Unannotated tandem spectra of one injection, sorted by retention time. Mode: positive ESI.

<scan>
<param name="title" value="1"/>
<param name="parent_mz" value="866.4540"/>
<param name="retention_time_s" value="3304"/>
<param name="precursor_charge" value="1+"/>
<MZ>71.0737 86.0970 104.1073 125.0003 163.0158 181.0262 184.0731 251.9985 293.9890 295.9885 417.2413 476.3143 477.3176 500.3140 501.3177 502.3190 507.1539 566.2224</MZ>
<y>4 88 4 9 10 21 5 13 8 25 12 44 13 100 30 5 17 13</y>
</scan>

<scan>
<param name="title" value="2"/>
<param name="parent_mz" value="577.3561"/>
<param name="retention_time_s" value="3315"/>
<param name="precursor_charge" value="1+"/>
<MZ>72.9281 90.9770 158.9623 220.7932 272.8736 302.8660 362.7854 476.3086 497.2755 577.3539</MZ>
<y>1 3 2 1 2 2 2 2 6 100</y>
</scan>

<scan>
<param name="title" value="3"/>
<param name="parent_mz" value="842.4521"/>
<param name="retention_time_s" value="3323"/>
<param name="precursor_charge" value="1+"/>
<MZ>86.0969 104.1072 125.0006 146.9817 163.0157 184.0734 251.9982 295.9872 417.2384 476.3140 477.3173 478.3206</MZ>
<y>56 5 6 9 7 12 13 17 21 100 39 10</y>
</scan>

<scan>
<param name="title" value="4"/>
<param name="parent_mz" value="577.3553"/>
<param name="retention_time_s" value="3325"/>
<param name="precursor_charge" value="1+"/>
<MZ>66.9256 71.0864 86.0968 90.9771 277.1418 302.8664 364.7808 470.2306 476.3125 497.2824 505.3352 577.3519</MZ>
<y>13 1 3 8 2 2 2 2 2 6 3 100</y>
</scan>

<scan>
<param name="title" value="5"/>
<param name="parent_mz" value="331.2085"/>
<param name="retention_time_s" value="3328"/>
<MZ>98.9845 258.8770 268.2633 269.2666 270.2697 284.8561 302.8667 331.2087</MZ>
<y>15 22 12 85 12 7 24 100</y>
</scan>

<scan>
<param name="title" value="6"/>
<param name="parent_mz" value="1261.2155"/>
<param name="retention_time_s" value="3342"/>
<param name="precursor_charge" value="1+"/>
<MZ>146.9819 446.7628 521.8492 522.8510 523.8474 524.8484 525.8450 576.6697 578.6669 617.7700 618.7694 619.7686 643.7476 644.7496 645.7460 661.7581 662.7589 663.7581</MZ>
<y>15 14 38 17 75 21 38 17 18 67 61 100 77 61 98 30 25 51</y>
</scan>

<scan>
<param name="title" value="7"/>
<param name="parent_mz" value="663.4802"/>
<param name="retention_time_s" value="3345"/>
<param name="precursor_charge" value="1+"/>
<MZ>57.0707 59.0499 90.9772 99.1174 184.0738 476.3145 497.3836 498.3881 558.4847 663.4882</MZ>
<y>67 3 3 8 3 5 56 8 4 100</y>
</scan>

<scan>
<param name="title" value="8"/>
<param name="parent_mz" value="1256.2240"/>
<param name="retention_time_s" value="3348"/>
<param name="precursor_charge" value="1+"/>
<MZ>517.8530 518.8580 519.8514 520.8525 521.8494 572.6738 598.6897 611.7741 612.7772 613.7731 614.7775 637.7541 638.7552 639.7523 640.7533 655.7643 656.7666 657.7631</MZ>
<y>24 6 39 8 30 14 8 30 24 94 10 26 19 100 10 12 9 47</y>
</scan>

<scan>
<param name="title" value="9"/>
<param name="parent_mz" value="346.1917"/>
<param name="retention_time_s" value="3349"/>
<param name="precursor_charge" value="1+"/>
<MZ>69.0706 81.0703 95.0860 212.8714 229.1045 255.1565 266.2480 272.8740 273.1664 274.8716 284.2581 285.2616 287.1463 338.8008 346.1918</MZ>
<y>5 5 6 5 5 9 12 4 6 7 100 25 7 6 35</y>
</scan>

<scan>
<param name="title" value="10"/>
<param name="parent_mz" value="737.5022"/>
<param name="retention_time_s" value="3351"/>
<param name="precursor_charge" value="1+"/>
<MZ>86.0971 90.9772 184.0733 737.5034</MZ>
<y>10 8 88 100</y>
</scan>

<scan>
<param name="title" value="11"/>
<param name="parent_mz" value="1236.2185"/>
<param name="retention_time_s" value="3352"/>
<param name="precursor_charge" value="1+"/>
<MZ>519.8511 521.8490 522.8518 523.8477 524.8496 525.8440 574.6727 576.6702 615.7703 616.7719 617.7689 641.7504 642.7510 643.7480 644.7483 659.7593 660.7623 661.7590</MZ>
<y>14 48 17 38 10 15 9 15 50 41 87 47 43 100 9 24 20 52</y>
</scan>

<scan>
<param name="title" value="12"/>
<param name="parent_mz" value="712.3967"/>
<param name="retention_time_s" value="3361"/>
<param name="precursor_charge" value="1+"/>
<MZ>89.0601 90.9772 104.1076 120.9664 164.0085 184.0729 262.2531 356.2644 430.1789 446.1744 448.1880 449.1913 464.1866 636.3861 654.3906 655.3951 672.4017</MZ>
<y>4 5 5 10 11 5 6 10 11 10 100 12 11 5 48 10 29</y>
</scan>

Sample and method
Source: Bathymodiolus azoricus
Acquired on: Q Exactive
Preparation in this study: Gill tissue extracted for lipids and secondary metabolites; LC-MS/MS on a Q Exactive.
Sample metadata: material: gill tissue
Study: Bathymodiolus comp
